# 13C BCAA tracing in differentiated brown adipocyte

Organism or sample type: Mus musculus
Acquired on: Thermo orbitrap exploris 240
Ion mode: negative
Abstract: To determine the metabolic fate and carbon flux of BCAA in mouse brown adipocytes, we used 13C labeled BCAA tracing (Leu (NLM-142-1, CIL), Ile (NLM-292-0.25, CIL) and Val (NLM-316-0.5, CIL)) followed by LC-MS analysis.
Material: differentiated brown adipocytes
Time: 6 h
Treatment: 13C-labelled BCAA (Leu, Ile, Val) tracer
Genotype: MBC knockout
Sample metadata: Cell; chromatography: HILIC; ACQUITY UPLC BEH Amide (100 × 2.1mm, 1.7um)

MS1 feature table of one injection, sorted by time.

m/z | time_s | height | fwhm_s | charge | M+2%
235.9738 | 81 | 1.2e5 | 45 | - | -
287.0734 | 81 | 1.2e5 | 10 | - | -
255.0643 | 81 | 1.0e5 | 8 | - | -
347.8607 | 81 | 1.0e5 | 9 | - | -
378.1183 | 81 | 1.0e5 | 4 | - | -
183.0065 | 81 | 7.0e4 | 9 | - | -
299.1446 | 82 | 4.5e5 | 7 | - | -
193.0344 | 82 | 4.4e5 | 10 | - | -
282.0833 | 82 | 2.0e5 | 9 | - | -
205.9678 | 82 | 1.8e5 | 11 | - | -
244.8974 | 82 | 1.6e5 | 23 | - | -
204.9244 | 82 | 1.5e5 | 76 | - | -
290.9691 | 82 | 1.1e5 | 28 | - | -
279.1087 | 82 | 1.1e5 | 10 | - | -
120.0493 | 82 | 9.1e4 | 10 | - | -
123.9753 | 82 | 8.8e4 | 3 | - | -
167.0230 | 82 | 6.7e4 | 8 | - | -
287.9450 | 82 | 6.5e4 | 10 | - | -
202.0605 | 83 | 6.3e5 | 12 | - | -
119.9471 | 83 | 5.4e5 | 80 | - | -
206.9615 | 83 | 4.1e5 | 11 | - | -
297.1289 | 83 | 3.7e5 | 4 | - | -
201.0349 | 83 | 2.8e5 | 10 | - | -
159.0664 | 83 | 1.7e5 | 6 | - | -
232.9248 | 83 | 1.4e5 | 7 | - | -
336.9890 | 83 | 9.9e4 | 14 | - | -
356.0201 | 83 | 9.7e4 | 10 | - | -
277.1187 | 83 | 9.6e4 | 8 | - | -
433.9912 | 83 | 8.6e4 | 7 | - | -
305.0313 | 83 | 7.8e4 | 7 | - | -
299.0822 | 83 | 7.0e4 | 6 | - | -
283.1132 | 83 | 6.8e4 | 7 | - | -
127.0151 | 83 | 6.4e4 | 6 | - | -
199.0379 | 83 | 7.8e5 | 10 | - | -
158.9774 | 83 | 3.7e5 | 13 | - | -
353.0485 | 83 | 3.2e5 | 13 | 1 | -
135.0810 | 83 | 3.1e5 | 11 | - | -
218.0494 | 83 | 2.9e5 | 14 | - | -
199.0192 | 83 | 1.7e5 | 8 | - | -
200.0022 | 83 | 1.3e5 | 4 | - | -
197.0798 | 83 | 1.3e5 | 12 | - | -
248.0801 | 83 | 1.2e5 | 21 | - | -
223.0205 | 83 | 1.1e5 | 8 | - | -
416.9050 | 83 | 8.7e4 | 10 | - | -
311.1688 | 83 | 7.0e4 | 20 | - | -
197.0223 | 84 | 5.3e5 | 9 | - | -
224.0414 | 84 | 3.3e5 | 9 | - | -
124.9716 | 84 | 2.6e5 | 45 | - | -
163.0071 | 84 | 2.5e5 | 10 | - | -
160.9744 | 84 | 2.4e5 | 10 | - | -
284.1255 | 84 | 1.9e5 | 11 | - | -
251.1138 | 84 | 1.8e5 | 10 | - | -
172.9578 | 84 | 1.7e5 | 10 | - | -
354.9986 | 84 | 9.2e4 | 18 | - | -
161.0455 | 85 | 7.3e5 | 8 | - | -
221.0667 | 85 | 6.0e5 | 8 | - | -
163.0612 | 85 | 5.7e5 | 10 | - | -
279.1451 | 85 | 2.2e5 | 7 | - | -
274.0757 | 85 | 1.3e5 | 19 | - | -
352.0073 | 85 | 1.2e5 | 7 | - | -
325.1255 | 85 | 9.5e4 | 10 | - | -
149.0245 | 85 | 7.5e4 | 13 | - | -
175.0361 | 86 | 8.1e4 | 18 | - | -
116.9286 | 87 | 8.1e5 | 16 | - | -
353.0197 | 87 | 7.9e5 | 11 | 1 | 64
205.0346 | 87 | 4.3e5 | 10 | - | -
71.0139 | 87 | 3.7e5 | 10 | - | -
178.0156 | 87 | 2.0e5 | 12 | - | -
145.0507 | 87 | 1.9e5 | 9 | - | -
282.1099 | 87 | 1.9e5 | 8 | - | -
357.0138 | 87 | 1.3e5 | 10 | - | -
95.0251 | 87 | 9.0e4 | 12 | - | -
365.0010 | 87 | 6.8e4 | 6 | - | -
315.0725 | 87 | 6.2e4 | 10 | - | -
351.0040 | 88 | 8.2e5 | 9 | - | -
353.0012 | 88 | 4.7e5 | 9 | 1 | -
286.9289 | 88 | 2.5e5 | 23 | - | -
263.1030 | 88 | 1.9e5 | 14 | - | -
209.0125 | 88 | 1.6e5 | 9 | - | -
118.0147 | 88 | 7.1e4 | 15 | - | -
180.0126 | 88 | 7.0e4 | 10 | - | -
120.0399 | 88 | 6.3e4 | 9 | - | -
115.0766 | 89 | 9.6e5 | 3 | 1 | -
101.0244 | 89 | 6.9e5 | 9 | - | -
165.0558 | 89 | 3.0e5 | 12 | - | -
179.0562 | 89 | 2.7e5 | 7 | - | -
209.0669 | 89 | 1.5e5 | 10 | - | -
363.0040 | 89 | 8.7e4 | 10 | - | -
148.9702 | 89 | 8.0e4 | 13 | - | -
75.0636 | 89 | 6.8e4 | 11 | - | -
331.9979 | 89 | 9.1e5 | 17 | - | -
202.0727 | 89 | 8.9e5 | 10 | - | -
333.9951 | 89 | 6.1e5 | 17 | - | -
91.0586 | 89 | 5.1e5 | 29 | - | -
190.9573 | 89 | 2.6e5 | 7 | - | -
113.9914 | 89 | 1.4e5 | 6 | - | -
335.9921 | 89 | 1.3e5 | 7 | - | -
543.9389 | 89 | 8.1e4 | 15 | - | -
173.0819 | 89 | 6.3e4 | 14 | - | -
188.9453 | 90 | 8.4e5 | 17 | - | -
